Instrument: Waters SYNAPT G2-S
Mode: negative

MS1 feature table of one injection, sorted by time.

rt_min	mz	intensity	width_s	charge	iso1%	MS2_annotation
0.71	308.099	3.8e3	20	-	-
0.77	254.982	1.9e4	17	-	-
0.77	260.874	9.5e3	17	-	-
0.77	119.035	6.1e3	12	-	-
0.77	101.024	2.7e3	12	-	-
0.85	191.020	6.1e5	17	1	5	C6H7O7-
0.85	167.021	3.4e5	13	-	-	C5H3N4O3-
0.85	111.009	3.0e5	17	1	5
0.85	173.009	3.6e4	17	-	-
0.85	129.019	3.1e4	17	1	4
0.85	147.030	1.2e4	17	-	-
0.85	261.027	1.1e4	21	-	-
0.85	205.035	8.6e3	17	-	-
0.85	175.025	7.5e3	17	-	-
0.85	203.998	5.5e3	13	-	-
0.85	268.997	5.1e3	9	-	-
0.85	113.025	4.3e3	17	-	-
0.85	211.001	3.8e3	17	-	-
0.85	143.035	2.8e3	12	-	-
0.85	141.019	2.3e3	21	-	-
0.85	110.025	1.8e3	17	-	-
0.91	216.910	3.7e4	21	-	-
0.91	286.971	2.2e4	12	-	-
0.91	204.981	1.9e4	12	-	-
0.91	125.024	5.5e3	17	-	-
0.91	243.063	3.8e3	17	-	-
0.91	142.051	2.4e3	12	-	-
0.91	134.895	2.0e3	21	-	-
0.91	194.961	2.0e3	12	-	-
0.91	153.031	1.6e3	12	-	-
0.99	310.970	1.4e4	15	-	-
0.99	332.952	1.1e4	12	-	-
0.99	405.028	9.6e3	15	-	-
0.99	430.920	4.4e3	20	-	-
0.99	427.011	4.0e3	15	-	-
0.99	151.026	3.1e3	15	-	-
0.99	452.902	2.7e3	20	-	-
0.99	435.958	2.2e3	15	-	-
0.99	348.924	1.9e3	20	-	-
1.05	128.035	7.9e3	15	-	-
1.05	308.936	3.9e3	12	-	-
1.05	354.933	2.3e3	29	-	-
1.05	264.055	2.1e3	17	-	-
1.11	359.055	7.4e3	20	-	-
1.11	315.072	6.0e3	15	-	-
1.11	194.049	4.5e3	12	-	-
1.11	258.992	2.6e3	20	-	-
1.11	383.120	2.5e3	12	-	-
1.11	160.062	1.7e3	24	-	-
1.19	222.992	1.1e5	17	1	6
1.19	285.061	4.2e4	17	-	-
1.19	189.040	2.2e4	17	-	-
1.19	165.042	1.5e4	20	-	-
1.19	209.057	1.3e4	20	1	9	C9H9N2O4-
1.19	302.051	8.5e3	17	-	-
1.19	240.051	6.8e3	17	-	-
1.19	342.045	6.7e3	17	-	-
1.19	279.072	5.3e3	13	-	-
1.19	342.942	4.6e3	17	-	-
1.19	180.067	3.0e3	17	-	-
1.19	359.098	2.0e3	17	-	-
1.25	260.023	8.8e4	17	1	9	C9H10NO6S-
1.25	282.005	2.3e4	17	-	-
1.25	117.019	1.2e4	17	-	-
1.25	147.030	8.3e3	17	-	-
1.25	263.023	7.7e3	17	1	10
1.25	214.018	7.4e3	17	-	-
1.25	220.976	4.3e3	12	-	-
1.25	301.056	4.0e3	17	-	-
1.25	225.063	4.0e3	17	-	-
1.25	236.968	3.1e3	13	-	-
1.25	190.965	1.8e3	17	-	-
1.33	227.997	1.1e5	17	1	8	C8H6NO5S-
1.33	192.981	2.1e4	17	-	-
1.33	148.040	5.5e3	17	-	-
1.33	303.072	1.7e3	28	-	-
1.38	188.986	6.8e4	17	1	6
1.38	216.034	4.7e3	20	-	-
1.38	205.035	4.3e3	17	-	-
1.38	362.050	4.1e3	25	-	-
1.38	109.030	3.1e3	17	-	-
1.38	289.056	2.7e3	25	-	-
1.46	324.073	3.6e4	15	1	14
1.46	188.003	1.6e4	15	-	-
1.46	232.028	5.1e3	15	-	-
1.46	147.066	4.7e3	15	-	-
1.46	392.060	2.9e3	15	-	-
1.46	280.029	2.7e3	15	-	-
1.46	202.018	2.6e3	20	-	-
1.46	161.046	2.5e3	20	-	-
1.46	215.998	1.6e3	15	-	-
1.46	382.031	1.6e3	20	-	-
1.52	204.981	2.0e4	17	-	-
1.52	182.046	1.9e4	25	-	-
1.52	180.053	1.8e4	12	-	-
1.52	138.056	1.2e4	17	-	-
1.52	365.135	1.1e4	20	-	-
1.52	142.051	4.4e3	17	-	-
1.58	319.067	9.0e4	15	1	12
1.58	215.104	1.4e4	15	-	-
1.58	341.049	8.3e3	15	-	-
1.58	234.002	7.0e3	28	-	-
1.58	387.054	2.7e3	15	-	-
1.58	439.016	2.5e3	12	-	-
1.58	143.035	2.1e3	15	-	-
1.58	173.093	1.8e3	20	-	-
1.58	190.013	1.7e3	24	-	-
1.66	181.037	2.6e5	13	-	-	C6H5N4O3-
1.66	383.119	1.7e4	12	-	-
1.66	138.031	1.2e4	17	-	-
1.66	365.050	5.2e3	29	1	15
1.66	219.078	3.7e3	20	-	-
1.66	300.986	2.7e3	12	-	-
1.66	157.077	2.2e3	12	-	-
1.66	307.990	2.2e3	12	-	-
1.66	290.035	1.7e3	13	-	-
1.80	165.042	1.3e5	12	-	-
1.80	197.046	1.4e4	17	-	-	C9H9O5-
1.80	315.072	7.2e3	17	-	-
1.80	162.023	5.5e3	38	-	-
1.80	243.992	5.0e3	12	-	-
1.80	317.051	4.0e3	12	-	-
1.80	329.054	3.2e3	17	-	-
1.86	274.003	9.0e4	21	-	-	4-Hydroxyhippuric acid sulfate, C9H9NO7S [M-H]-
1.86	329.088	2.0e4	21	1	16
1.86	301.057	1.9e4	17	-	-
1.86	220.976	1.7e4	17	-	-
1.86	211.084	8.2e3	13	-	-
1.86	295.985	8.2e3	22	-	-
1.86	153.056	7.5e3	21	-	-
1.86	249.063	6.7e3	13	-	-
1.86	161.045	4.6e3	17	-	-
1.86	373.115	4.3e3	29	-	-
1.86	345.081	4.1e3	21	-	-
1.86	191.057	2.9e3	26	-	-
1.86	445.099	2.9e3	21	-	-
1.86	128.035	2.0e3	21	-	-
1.86	169.050	1.6e3	38	-	-
1.94	195.052	5.2e5	16	-	-	C7H7N4O3-
1.94	227.998	5.0e5	21	1	7	C8H6NO5S-
1.94	303.072	1.4e5	16	-	-
1.94	218.997	1.3e5	29	1	7	C7H7O6S-
1.94	148.041	4.8e4	16	-	-
1.94	137.024	3.2e4	21	-	-
1.94	232.977	3.2e4	16	-	-
1.94	357.083	2.0e4	16	-	-
1.94	113.024	1.9e4	21	1	6
1.94	249.008	1.5e4	12	-	-
1.94	153.019	9.3e3	16	-	-
1.94	277.003	8.9e3	29	-	-
1.94	139.040	6.3e3	16	-	-
1.94	124.040	6.1e3	21	-	-
1.94	291.018	5.8e3	16	-	-
1.94	189.077	5.0e3	21	-	-
1.94	124.017	4.4e3	29	-	-
1.94	389.109	4.2e3	21	-	-
1.94	387.093	4.1e3	21	-	-
1.94	147.032	2.5e3	29	-	-
1.94	231.088	2.3e3	17	-	-
1.94	258.008	2.0e3	21	-	-
1.94	333.082	1.9e3	12	-	-
2.00	324.073	7.0e5	17	-	-	C14H14NO8-
2.00	246.992	1.9e5	12	1	7	C8H7O7S-
2.00	370.079	1.1e5	26	-	-	C15H16NO10-
2.00	343.067	6.4e4	21	1	13
2.00	167.035	3.8e4	17	-	-
2.00	369.083	2.9e4	21	-	-
2.00	175.025	2.6e4	21	1	7
2.00	193.036	2.2e4	17	-	-
2.00	327.072	1.1e4	34	-	-
2.00	543.135	1.1e4	17	-	-
2.00	308.078	8.9e3	46	-	-
2.00	356.098	8.3e3	16	-	-
2.00	335.044	8.2e3	26	-	-
2.00	227.104	7.2e3	12	-	-
2.00	152.012	7.0e3	29	-	-
2.00	363.165	6.8e3	29	-	-
2.00	160.040	6.0e3	34	-	-
2.00	359.098	4.5e3	26	-	-
2.00	277.039	3.7e3	29	-	-
2.00	353.087	3.5e3	21	-	-
2.00	387.130	3.5e3	17	-	-
2.00	401.109	3.4e3	21	-	-
2.00	313.093	3.4e3	12	-	-
2.00	429.103	3.3e3	26	-	-
2.00	274.040	3.0e3	17	-	-
2.00	373.078	3.0e3	17	-	-
2.00	415.124	2.9e3	54	-	-
2.00	234.974	2.7e3	17	-	-
2.00	282.989	2.5e3	17	-	-
2.00	391.125	2.2e3	21	-	-
2.00	292.086	2.0e3	24	-	-
2.00	415.089	2.0e3	16	-	-
2.00	385.078	1.9e3	21	-	-
2.06	204.982	6.1e5	12	-	-
2.06	194.046	5.7e5	12	-	-
2.06	150.056	1.8e5	21	-	-	C8H8NO2-
2.06	261.008	1.1e5	16	1	9	C9H9O7S-
2.06	375.130	9.0e4	21	1	16
2.06	250.072	6.8e4	29	-	-
